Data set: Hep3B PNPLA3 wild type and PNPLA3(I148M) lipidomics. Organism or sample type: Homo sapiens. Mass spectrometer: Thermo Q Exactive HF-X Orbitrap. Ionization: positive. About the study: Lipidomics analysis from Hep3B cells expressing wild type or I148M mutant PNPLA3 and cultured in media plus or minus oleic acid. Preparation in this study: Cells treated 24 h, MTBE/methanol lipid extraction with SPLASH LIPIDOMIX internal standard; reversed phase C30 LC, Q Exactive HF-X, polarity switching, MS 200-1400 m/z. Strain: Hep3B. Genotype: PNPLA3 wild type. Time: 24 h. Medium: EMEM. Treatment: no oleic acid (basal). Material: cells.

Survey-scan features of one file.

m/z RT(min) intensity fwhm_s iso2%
801.6748 15.10 4.4e6 16 -
663.4534 15.10 3.3e6 19 13
1125.7983 15.10 3.1e6 6 27
595.5295 15.10 2.4e6 7 -
680.4806 15.10 1.7e6 22 -
1201.9920 15.10 1.1e6 9 -
688.5868 15.10 1.0e6 6 -
679.4815 15.10 7.9e5 11 -
723.5097 15.10 7.6e5 22 -
214.3562 15.10 6.0e5 21 -
1207.0778 15.12 4.9e6 6 45
604.6020 15.12 1.0e6 8 -
1228.0078 15.12 9.1e5 7 61
246.2427 15.12 6.4e5 57 -
265.2524 15.12 5.2e5 9 -
285.2421 15.12 5.2e5 12 -
1233.0940 15.13 2.6e6 6 31
1130.7535 15.13 1.8e6 8 29
367.3205 15.13 5.8e5 8 -
621.5452 15.15 1.4e6 8 -
1259.1098 15.15 5.9e5 5 -
1238.0496 15.16 6.2e6 6 36
659.5012 15.16 5.3e6 7 11
802.6772 15.16 1.1e6 16 -
1254.0237 15.16 5.6e5 6 -
1264.0625 15.18 2.5e6 5 22
341.3050 15.19 6.5e6 6 -
645.5443 15.19 4.8e6 6 13
274.2739 15.19 3.0e6 250 -
1288.0661 15.19 2.0e6 5 39
770.6503 15.19 1.6e6 7 -
361.2735 15.19 1.6e6 6 -
627.5342 15.19 9.4e5 5 -
352.2456 15.19 8.8e5 215 -
287.2368 15.19 7.2e5 5 -
752.6401 15.19 5.5e5 9 -
792.6303 15.19 5.2e5 6 -
798.6004 15.21 4.3e6 6 -
1262.0497 15.21 1.7e6 6 -
972.7348 15.21 1.6e6 6 25
556.4417 15.21 1.5e6 417 -
668.6172 15.21 1.1e6 66 -
837.6191 15.21 9.0e5 9 -
571.4610 15.21 7.7e5 342 -
1312.0658 15.22 1.3e6 5 42
846.6378 15.22 1.0e6 19 -
890.6635 15.22 8.9e5 21 -
311.2579 15.22 6.9e5 12 -
217.1046 15.22 6.6e5 35 -
824.6151 15.24 3.9e6 8 -
552.5713 15.24 2.0e6 6 -
826.6807 15.25 2.0e6 8 14
730.5743 15.25 1.2e6 9 -
808.6667 15.25 5.5e5 7 -
988.7302 15.27 5.2e5 7 -
688.5874 15.29 1.7e6 6 18
693.5434 15.29 1.6e6 6 15
709.5179 15.30 7.8e5 6 -
822.6001 15.33 1.8e6 8 -
825.6860 15.33 1.7e6 20 -
1485.9515 15.33 7.9e5 7 35
1468.9257 15.33 5.3e5 8 47
749.6072 15.35 9.4e5 7 -
723.6017 15.37 4.7e6 213 -
828.6475 15.37 1.6e6 29 -
744.6483 15.37 9.5e5 6 -
831.6954 15.37 5.6e5 13 -
669.5431 15.41 1.0e6 9 -
512.4157 15.41 9.9e5 397 -
664.5875 15.41 8.6e5 9 -
829.6490 15.41 8.2e5 29 -
802.6321 15.42 6.0e6 32 15
1134.7874 15.42 4.1e6 6 31
946.7188 15.42 1.9e6 6 17
369.3515 15.42 1.0e6 12 -
1151.8135 15.42 8.3e5 6 38
796.6670 15.42 8.0e5 6 -
1156.7691 15.42 7.7e5 7 38
795.6359 15.42 7.0e5 20 -
642.5793 15.44 4.2e6 6 10
620.5977 15.44 3.9e6 6 9
1265.8460 15.44 3.9e6 6 33
602.5871 15.44 3.8e6 6 12
664.6354 15.44 1.4e6 7 -
866.6631 15.44 1.3e6 40 21
1287.8271 15.44 8.7e5 6 32
1282.8732 15.44 8.5e5 6 28
1325.8670 15.44 7.0e5 9 34
772.6201 15.47 1.1e6 30 -
870.6220 15.47 9.1e5 14 -
634.6131 15.47 7.7e5 7 -
578.5872 15.49 4.0e6 6 -
892.6527 15.49 1.1e6 7 -
600.5705 15.49 9.0e5 6 -
622.6268 15.49 5.3e5 6 -
707.4911 15.50 7.4e5 77 -
605.5116 15.50 7.2e5 6 -
576.5714 15.52 5.6e6 6 -
594.5820 15.52 5.2e6 6 10
616.5640 15.52 5.1e6 6 9
643.5273 15.52 3.7e6 6 10
638.5722 15.52 2.4e6 6 -
933.2702 15.52 2.1e6 7 71
638.6189 15.52 1.1e6 7 -
659.5014 15.52 1.1e6 5 -
341.3050 15.52 5.9e5 6 -
1005.8564 15.54 1.2e6 123 26
724.6050 15.55 2.2e6 210 -
1027.9126 15.55 1.3e6 76 -
647.4588 15.57 1.8e6 8 11
707.6059 15.57 1.8e6 194 -
874.6308 15.59 9.4e5 9 -
686.6563 15.61 4.7e6 11 -
972.7346 15.61 2.0e6 7 29
714.6641 15.61 9.2e5 11 -
1054.7070 15.61 7.0e5 6 37
704.6646 15.61 5.3e5 7 -
690.6506 15.63 6.1e6 6 14
1314.2018 15.63 1.3e6 5 48
742.6826 15.63 7.3e5 12 -
684.5691 15.64 2.4e6 7 -
652.6226 15.64 7.2e5 7 -
610.5919 15.64 6.7e5 7 -
832.6630 15.66 5.4e6 6 18
669.6292 15.66 5.4e6 11 18
792.6712 15.66 4.7e6 5 14
848.6533 15.66 3.4e6 18 -
687.6595 15.66 2.1e6 11 -
649.6604 15.66 2.1e6 12 -
713.6658 15.66 1.8e6 12 -
729.6904 15.66 7.7e5 9 39
608.5978 15.66 6.1e5 6 -
576.5714 15.67 5.6e6 5 -
594.5820 15.67 5.4e6 5 -
616.5639 15.67 5.1e6 5 -
658.5101 15.67 1.6e6 400 -
638.6201 15.67 1.3e6 6 -
821.6505 15.67 1.0e6 20 -
691.6114 15.67 9.9e5 12 -
823.6395 15.67 8.8e5 25 -
386.3416 15.69 5.1e5 14 -
916.6777 15.75 7.9e5 14 27
939.8481 15.76 1.3e6 9 40
903.6530 15.76 8.5e5 14 -
971.6402 15.76 5.9e5 6 -
819.6939 15.76 5.8e5 10 -
796.5834 15.78 7.2e5 9 -
633.5805 15.78 5.8e5 8 -
748.6214 15.79 2.8e6 22 13
800.6163 15.79 2.2e6 22 -
806.9416 15.79 1.0e6 9 -
820.5100 15.79 9.8e5 9 -
426.3193 15.79 6.3e5 15 -
848.6159 15.81 3.8e6 6 -
1355.8782 15.81 7.9e5 5 -
897.6365 15.81 6.2e5 17 -
1251.1166 15.81 5.4e5 6 -
1144.7706 15.81 5.2e5 9 -
1122.7871 15.82 3.9e6 6 27
664.6353 15.82 3.8e6 6 -
658.5530 15.82 1.6e6 7 -
817.6962 15.82 1.2e6 17 -
1262.1693 15.82 8.6e5 5 44
1139.8128 15.82 7.8e5 6 -
657.5438 15.82 7.3e5 8 -
652.5882 15.82 7.1e5 6 -
584.5759 15.82 7.0e5 5 -
664.5874 15.84 2.8e6 5 -
669.5432 15.84 2.5e6 5 9
605.5119 15.84 1.4e6 6 -
685.5172 15.84 1.1e6 5 -
1225.1021 15.84 9.6e5 5 -
600.5565 15.84 8.9e5 5 -
695.5593 15.84 7.1e5 6 -
647.5607 15.84 5.9e5 5 -
748.5843 15.85 2.0e6 7 -
774.6386 15.85 1.4e6 22 -
690.6035 15.85 1.0e6 5 -
313.2736 15.85 6.1e5 9 -
626.5720 15.87 8.5e5 12 -
815.6399 15.87 6.4e5 10 -
1178.8127 15.87 5.4e5 5 -
647.5018 15.87 5.3e5 13 -
631.5272 15.88 1.3e6 13 -
716.6207 15.88 5.1e5 6 -
850.6305 15.91 6.4e6 8 22
825.6565 15.93 1.9e6 21 -
826.6621 15.99 6.0e5 15 -
876.6466 15.99 5.8e5 8 -
842.6631 16.00 6.1e6 26 -
824.6527 16.00 4.0e6 17 -
920.6375 16.00 1.2e6 12 25
844.6693 16.00 1.1e6 21 -
806.6061 16.00 9.6e5 7 -
819.6536 16.00 5.9e5 28 -
877.6430 16.00 5.3e5 11 -
730.6597 16.02 1.2e6 39 -
843.6664 16.05 3.4e6 25 -
839.7003 16.05 2.3e6 18 18
615.5803 16.05 1.1e6 12 -
